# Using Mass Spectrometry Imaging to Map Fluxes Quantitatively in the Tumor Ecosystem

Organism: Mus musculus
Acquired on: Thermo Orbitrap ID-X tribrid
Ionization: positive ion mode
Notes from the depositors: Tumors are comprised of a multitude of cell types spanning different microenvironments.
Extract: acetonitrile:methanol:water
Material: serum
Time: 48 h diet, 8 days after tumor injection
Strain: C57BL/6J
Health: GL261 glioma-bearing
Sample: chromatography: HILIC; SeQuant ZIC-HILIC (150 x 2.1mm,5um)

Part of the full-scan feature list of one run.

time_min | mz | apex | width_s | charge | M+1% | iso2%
8.41 | 897.854 | 9.8e3 | 35 | - | - | -
8.41 | 188.958 | 9.0e3 | 274 | - | - | -
8.41 | 128.107 | 7.9e3 | 73 | - | - | -
8.41 | 581.811 | 7.1e3 | 15 | - | - | -
8.41 | 414.849 | 6.9e3 | 11 | - | - | -
8.41 | 202.968 | 6.3e3 | 55 | - | - | -
8.41 | 237.185 | 5.8e3 | 41 | - | - | -
8.41 | 169.122 | 5.4e3 | 21 | - | - | -
8.41 | 405.847 | 5.4e3 | 11 | - | - | -
8.45 | 257.978 | 8.0e4 | 57 | 1 | 11 | -
8.45 | 728.809 | 6.3e4 | 132 | - | - | -
8.45 | 880.827 | 5.2e4 | 50 | - | - | -
8.45 | 280.994 | 3.7e4 | 55 | - | - | -
8.45 | 255.945 | 2.7e4 | 138 | - | - | -
8.45 | 299.004 | 2.6e4 | 57 | - | - | -
8.45 | 100.024 | 1.3e4 | 66 | - | - | -
8.45 | 185.128 | 6.4e3 | 21 | - | - | -
8.45 | 168.066 | 6.4e3 | 92 | - | - | -
8.45 | 185.117 | 5.8e3 | 50 | - | - | -
8.45 | 215.128 | 5.8e3 | 72 | - | - | -
8.45 | 705.645 | 5.4e3 | 9 | - | - | -
8.48 | 132.077 | 2.5e4 | 13 | - | - | -
8.48 | 279.686 | 1.4e4 | 15 | - | - | -
8.48 | 182.154 | 6.5e3 | 68 | - | - | -
8.52 | 140.107 | 9.4e3 | 440 | - | - | -
8.52 | 190.957 | 9.2e3 | 322 | - | - | -
8.52 | 170.154 | 6.5e3 | 77 | - | - | -
8.52 | 318.191 | 6.2e3 | 39 | - | - | -
8.52 | 273.955 | 6.2e3 | 46 | - | - | -
8.52 | 146.983 | 6.0e3 | 37 | - | - | -
8.52 | 195.102 | 5.9e3 | 59 | - | - | -
8.56 | 246.206 | 5.3e3 | 39 | - | - | -
8.56 | 378.212 | 4.7e3 | 22 | - | - | -
8.59 | 123.040 | 4.2e4 | 323 | - | - | -
8.59 | 151.075 | 2.4e4 | 24 | - | - | -
8.59 | 376.902 | 7.3e3 | 26 | - | - | -
8.59 | 257.149 | 5.6e3 | 13 | - | - | -
8.59 | 336.202 | 5.2e3 | 20 | - | - | -
8.59 | 137.107 | 5.0e3 | 35 | - | - | -
8.63 | 210.061 | 3.8e4 | 13 | - | - | -
8.63 | 97.991 | 3.6e4 | 185 | - | - | -
8.63 | 215.016 | 2.5e4 | 11 | - | - | -
8.63 | 289.980 | 2.4e4 | 11 | 1 | 29 | 36
8.63 | 256.030 | 1.9e4 | 13 | - | - | -
8.63 | 141.051 | 1.7e4 | 70 | - | - | -
8.63 | 211.064 | 1.3e4 | 13 | - | - | -
8.63 | 164.067 | 1.2e4 | 328 | - | - | -
8.63 | 274.041 | 1.2e4 | 9 | - | - | -
8.63 | 129.018 | 1.1e4 | 9 | - | - | -
8.63 | 168.102 | 8.9e3 | 72 | - | - | -
8.63 | 212.068 | 8.1e3 | 9 | - | - | -
8.63 | 424.918 | 7.9e3 | 9 | - | - | -
8.63 | 102.130 | 7.5e3 | 22 | - | - | -
8.63 | 157.028 | 7.1e3 | 57 | - | - | -
8.63 | 155.118 | 6.7e3 | 83 | - | - | -
8.63 | 120.066 | 6.3e3 | 44 | - | - | -
8.63 | 85.040 | 5.1e3 | 15 | - | - | -
8.63 | 663.454 | 5.1e3 | 20 | - | - | -
8.66 | 126.091 | 1.2e5 | 15 | 1 | 8 | -
8.66 | 143.118 | 6.0e4 | 17 | - | - | -
8.66 | 132.077 | 2.3e4 | 9 | - | - | -
8.66 | 390.968 | 1.4e4 | 9 | - | - | -
8.66 | 283.175 | 6.5e3 | 42 | - | - | -
8.66 | 218.211 | 6.3e3 | 46 | - | - | -
8.66 | 198.113 | 6.2e3 | 70 | - | - | -
8.66 | 169.072 | 5.6e3 | 48 | - | - | -
8.66 | 211.169 | 5.6e3 | 31 | - | - | -
8.66 | 87.044 | 5.6e3 | 11 | - | - | -
8.66 | 173.165 | 5.3e3 | 44 | - | - | -
8.66 | 210.112 | 4.9e3 | 13 | - | - | -
8.66 | 150.077 | 4.6e3 | 15 | - | - | -
8.70 | 176.967 | 5.4e4 | 35 | - | - | -
8.70 | 139.018 | 1.9e4 | 323 | - | - | -
8.70 | 182.118 | 7.6e3 | 83 | - | - | -
8.70 | 335.130 | 7.1e3 | 42 | - | - | -
8.70 | 209.154 | 6.1e3 | 83 | - | - | -
8.70 | 150.055 | 6.0e3 | 26 | - | - | -
8.70 | 181.142 | 5.6e3 | 48 | - | - | -
8.70 | 147.076 | 5.5e3 | 26 | - | - | -
8.74 | 372.319 | 4.4e4 | 405 | - | - | -
8.74 | 149.023 | 1.7e4 | 431 | - | - | -
8.74 | 129.055 | 1.4e4 | 57 | - | - | -
8.74 | 75.100 | 1.1e4 | 129 | - | - | -
8.74 | 259.190 | 1.0e4 | 130 | - | - | -
8.74 | 147.065 | 7.4e3 | 33 | - | - | -
8.74 | 393.330 | 7.2e3 | 22 | - | - | -
8.74 | 195.088 | 6.9e3 | 75 | - | - | -
8.74 | 125.038 | 5.5e3 | 41 | - | - | -
8.74 | 167.118 | 5.1e3 | 33 | - | - | -
8.74 | 124.059 | 4.8e3 | 24 | - | - | -
8.77 | 116.107 | 2.4e4 | 22 | - | - | -
8.77 | 119.117 | 1.7e4 | 20 | - | - | -
8.77 | 98.096 | 1.3e4 | 22 | - | - | -
8.77 | 226.122 | 7.0e3 | 83 | - | - | -
8.77 | 107.049 | 4.9e3 | 11 | - | - | -
8.85 | 151.096 | 2.3e4 | 76 | - | - | -
8.85 | 107.086 | 9.7e3 | 192 | - | - | -
8.85 | 100.039 | 7.1e3 | 68 | - | - | -
8.85 | 250.038 | 6.8e3 | 11 | - | - | -
8.85 | 629.838 | 5.5e3 | 33 | - | - | -
8.88 | 101.107 | 5.7e4 | 121 | - | - | -
8.88 | 132.077 | 4.6e4 | 11 | - | - | -
8.88 | 742.818 | 5.7e3 | 13 | - | - | -
8.88 | 190.126 | 4.6e3 | 11 | - | - | -
8.92 | 145.097 | 6.3e3 | 42 | - | - | -
8.92 | 388.184 | 5.8e3 | 35 | - | - | -
8.92 | 405.847 | 5.7e3 | 20 | - | - | -
8.92 | 128.107 | 5.5e3 | 31 | - | - | -
8.92 | 229.143 | 5.4e3 | 15 | - | - | -
8.96 | 354.915 | 9.9e3 | 90 | - | - | -
8.96 | 352.950 | 9.4e3 | 33 | - | - | -
8.96 | 454.347 | 4.7e3 | 16 | - | - | -
9.00 | 185.117 | 4.9e3 | 24 | - | - | -
9.03 | 178.950 | 9.5e3 | 99 | - | - | -
9.03 | 72.044 | 9.3e3 | 92 | - | - | -
9.03 | 193.134 | 7.3e3 | 130 | - | - | -
9.03 | 116.002 | 6.8e3 | 61 | - | - | -
9.03 | 128.143 | 6.1e3 | 20 | - | - | -
9.03 | 334.186 | 5.1e3 | 16 | - | - | -
9.03 | 159.117 | 4.6e3 | 24 | - | - | -
9.03 | 400.306 | 4.4e3 | 11 | - | - | -
9.07 | 206.152 | 1.2e4 | 20 | - | - | -
9.07 | 631.799 | 6.5e3 | 9 | - | - | -
9.07 | 168.077 | 5.8e3 | 40 | - | - | -
9.07 | 167.081 | 5.4e3 | 44 | - | - | -
9.07 | 212.128 | 5.3e3 | 48 | - | - | -
9.07 | 318.300 | 5.3e3 | 20 | - | - | -
9.07 | 173.129 | 5.2e3 | 13 | - | - | -
9.07 | 167.143 | 5.2e3 | 42 | - | - | -
9.07 | 192.159 | 4.3e3 | 11 | - | - | -
9.11 | 614.773 | 3.6e4 | 16 | 1 | 18 | 33
9.11 | 618.774 | 1.3e4 | 16 | - | - | -
9.11 | 144.979 | 9.9e3 | 16 | - | - | -
9.11 | 197.117 | 6.3e3 | 72 | - | - | -
9.11 | 83.086 | 6.1e3 | 31 | - | - | -
9.11 | 108.056 | 4.4e3 | 13 | - | - | -
9.11 | 187.144 | 4.2e3 | 11 | - | - | -
9.14 | 105.954 | 1.5e4 | 94 | - | - | -
9.14 | 88.113 | 9.4e3 | 55 | - | - | -
9.14 | 149.931 | 8.5e3 | 398 | - | - | -
9.14 | 119.069 | 5.7e3 | 24 | - | - | -
9.14 | 121.076 | 5.5e3 | 20 | - | - | -
9.14 | 179.118 | 4.5e3 | 16 | - | - | -
9.14 | 190.051 | 4.1e3 | 11 | - | - | -
9.18 | 321.913 | 2.4e4 | 24 | - | - | -
9.18 | 132.965 | 6.1e3 | 38 | - | - | -
9.22 | 339.923 | 6.5e3 | 15 | - | - | -
9.22 | 566.846 | 6.3e3 | 9 | - | - | -
9.22 | 237.185 | 5.9e3 | 16 | - | - | -
9.22 | 96.081 | 5.9e3 | 61 | - | - | -
9.25 | 393.907 | 2.0e4 | 185 | - | - | -
9.25 | 674.723 | 1.9e4 | 22 | - | - | -
9.25 | 770.765 | 1.4e4 | 101 | - | - | -
9.25 | 258.917 | 1.3e4 | 20 | - | - | -
9.25 | 456.851 | 6.1e3 | 20 | - | - | -
9.25 | 663.453 | 5.5e3 | 29 | - | - | -
9.25 | 99.067 | 4.9e3 | 24 | - | - | -
9.25 | 179.126 | 4.7e3 | 22 | - | - | -
9.29 | 144.986 | 7.5e3 | 42 | - | - | -
9.29 | 132.081 | 5.6e3 | 55 | - | - | -
9.33 | 74.097 | 7.2e3 | 18 | - | - | -
9.33 | 182.154 | 6.4e3 | 48 | - | - | -
9.36 | 173.408 | 2.0e4 | 24 | - | - | -
9.36 | 104.084 | 1.2e4 | 11 | - | - | -
9.36 | 104.090 | 1.1e4 | 17 | - | - | -
9.36 | 104.129 | 1.0e4 | 11 | - | - | -
9.36 | 280.105 | 7.3e3 | 83 | - | - | -
9.36 | 115.095 | 6.5e3 | 164 | - | - | -
9.36 | 104.126 | 5.5e3 | 9 | - | - | -
9.40 | 552.845 | 1.0e5 | 174 | - | - | -
9.40 | 104.111 | 9.2e4 | 11 | - | - | -
9.40 | 104.104 | 7.8e4 | 17 | - | - | -
9.40 | 104.112 | 4.3e4 | 17 | - | - | -
9.40 | 104.116 | 3.6e4 | 15 | - | - | -
9.40 | 93.070 | 1.3e4 | 62 | - | - | -
9.40 | 124.039 | 7.4e3 | 234 | - | - | -
9.40 | 395.891 | 6.4e3 | 18 | - | - | -
9.44 | 105.104 | 1.5e5 | 22 | 1 | 8 | -
9.44 | 574.827 | 3.7e4 | 153 | - | - | -
9.44 | 414.862 | 2.2e4 | 144 | - | - | -
9.44 | 123.093 | 9.8e3 | 118 | - | - | -
9.44 | 169.097 | 6.9e3 | 130 | - | - | -
9.44 | 117.066 | 6.2e3 | 82 | - | - | -
9.44 | 193.159 | 6.1e3 | 50 | - | - | -
9.44 | 85.076 | 6.0e3 | 77 | - | - | -
9.44 | 239.164 | 4.3e3 | 33 | - | - | -
9.47 | 104.097 | 1.8e4 | 17 | - | - | -
9.47 | 454.858 | 1.6e4 | 155 | - | - | -
9.47 | 95.997 | 8.0e3 | 15 | - | - | -
9.47 | 104.121 | 7.9e3 | 13 | - | - | -
9.47 | 111.075 | 7.1e3 | 17 | - | - | -
9.47 | 388.184 | 5.8e3 | 44 | - | - | -
9.47 | 131.070 | 5.3e3 | 17 | - | - | -
9.51 | 550.881 | 9.2e4 | 174 | - | - | -
9.51 | 104.115 | 2.9e4 | 15 | - | - | -
9.51 | 104.098 | 2.0e4 | 22 | - | - | -
9.51 | 612.811 | 1.7e4 | 113 | - | - | -
9.51 | 83.086 | 8.7e3 | 109 | - | - | -
9.51 | 104.122 | 8.2e3 | 17 | - | - | -
9.51 | 634.793 | 7.8e3 | 60 | - | - | -
